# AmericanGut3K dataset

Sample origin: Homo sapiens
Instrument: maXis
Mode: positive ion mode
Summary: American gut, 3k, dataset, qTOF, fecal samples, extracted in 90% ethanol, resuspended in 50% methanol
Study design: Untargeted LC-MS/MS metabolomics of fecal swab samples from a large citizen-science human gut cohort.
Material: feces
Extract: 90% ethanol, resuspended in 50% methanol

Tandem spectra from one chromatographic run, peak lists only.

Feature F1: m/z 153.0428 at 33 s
mz,intensity
76.0373,5
82.0368,7
84.0140,7
101.0926,9
110.0330,21
128.0415,10
131.0228,10
134.0480,9
135.0270,88
136.0139,16
136.0754,20
153.0429,100

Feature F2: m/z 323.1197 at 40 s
mz,intensity
101.0669,4
117.0506,7
119.0461,5
120.0794,10
138.0543,9
144.0640,5
149.0592,5
154.0142,5
158.0747,7
166.0862,12
176.0776,5
186.0728,7
189.0025,7
204.0719,4
205.0381,5
209.1184,5
261.0645,5
296.0978,5
305.1157,5
307.1519,6
321.1412,7
323.1203,100

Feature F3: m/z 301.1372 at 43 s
mz,intensity
112.0769,9
116.0689,27
128.0699,38
140.0674,32
144.0563,16
158.0790,59
159.0873,9
173.0394,9
179.1023,9
183.9325,11
192.1179,9
227.1000,29
237.1261,9
239.0979,12
265.1184,14
282.1003,13
283.0829,17
283.1288,95
284.1337,16
299.1279,9
299.1830,14
301.1355,100

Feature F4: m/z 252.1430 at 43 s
mz,intensity
84.0447,4
96.0804,6
158.0598,5
165.1025,5
166.0936,7
167.0832,4
176.0703,4
180.0851,4
181.0988,5
187.0515,7
193.0379,5
197.0585,6
199.9217,6
201.0247,5
204.0530,4
205.0363,5
228.1232,8
237.0918,5
237.1394,4
244.0631,4
245.1379,4
252.1452,100

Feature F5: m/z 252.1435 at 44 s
mz,intensity
81.0687,6
103.0349,5
107.0362,7
109.9689,6
120.0793,10
129.1008,6
137.0428,6
139.0889,6
147.0597,5
163.0618,6
167.0751,7
181.9045,6
186.0556,6
188.0747,5
193.1321,6
199.0983,6
205.1106,10
207.1154,7
234.0016,5
235.0859,11
240.9552,8
252.1421,100

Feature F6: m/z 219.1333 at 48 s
mz,intensity
86.0946,4
87.0984,9
90.0562,12
98.0209,9
110.0237,10
116.0357,9
129.0685,7
132.1010,70
136.0813,7
141.0838,8
147.1130,5
150.0503,7
173.1301,24
174.0512,6
176.0909,5
200.0461,7
202.0443,10
202.1069,6
206.1061,7
209.0708,6
217.1006,9
219.1307,100

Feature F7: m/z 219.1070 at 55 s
mz,intensity
86.0941,10
116.0320,13
125.9837,8
128.0408,10
132.1014,59
140.0071,11
147.0375,10
151.0590,12
159.0870,10
163.0748,13
166.0545,11
167.0485,8
172.1310,14
173.1257,8
175.0817,10
176.9326,8
177.1163,12
184.0979,11
185.0815,13
202.1104,9
217.1025,72
219.1082,100

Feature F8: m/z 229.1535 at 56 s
mz,intensity
85.0261,26
97.0989,34
126.0405,39
132.1004,32
139.0403,32
140.0815,42
157.0190,27
167.1232,30
172.0709,37
179.0290,28
183.0749,32
185.1006,30
187.1110,32
187.1597,60
189.0531,33
202.1252,27
202.2072,42
210.0937,32
215.0405,35
218.0679,38
221.0967,39
229.1518,100

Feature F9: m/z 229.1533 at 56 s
mz,intensity
93.0662,31
112.0484,26
124.9748,28
126.0647,23
133.0286,30
136.9532,28
151.0853,28
155.0717,29
165.0204,24
171.0014,29
181.9529,28
182.0795,21
183.1169,26
185.0253,23
186.9557,24
195.0858,27
205.0355,47
210.0767,42
210.0983,25
227.0500,22
227.0951,28
229.1510,100

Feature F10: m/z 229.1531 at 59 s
mz,intensity
100.0731,10
106.0643,9
131.0004,10
132.0964,10
133.0335,8
139.0883,8
146.9590,8
147.1104,5
159.0863,10
166.1154,9
171.0350,10
172.9738,8
173.1296,10
203.0998,7
212.0891,8
229.1563,100

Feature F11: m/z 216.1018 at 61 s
mz,intensity
80.9489,41
81.0308,53
86.0945,47
98.0581,51
116.0699,100
120.0860,49
139.0726,56
143.1151,59
144.0991,58
148.0042,49
152.0676,32
158.0798,37
166.9985,49
174.0779,36
176.9435,44
181.0979,34
184.0742,98
192.9944,70
198.0954,41
203.0316,54
206.0571,92
216.1021,92

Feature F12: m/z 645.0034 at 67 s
mz,intensity
80.9468,80
236.9983,63
270.0655,44
303.1603,46
347.1273,83
364.0306,49
421.0264,66
432.9657,46
437.5341,56
445.8502,44
507.8297,49
511.1358,78
513.1636,95
515.1108,56
537.6678,41
550.0547,100
556.0721,56
568.0528,63
581.8845,83
586.3744,85
614.2114,98
619.0162,51
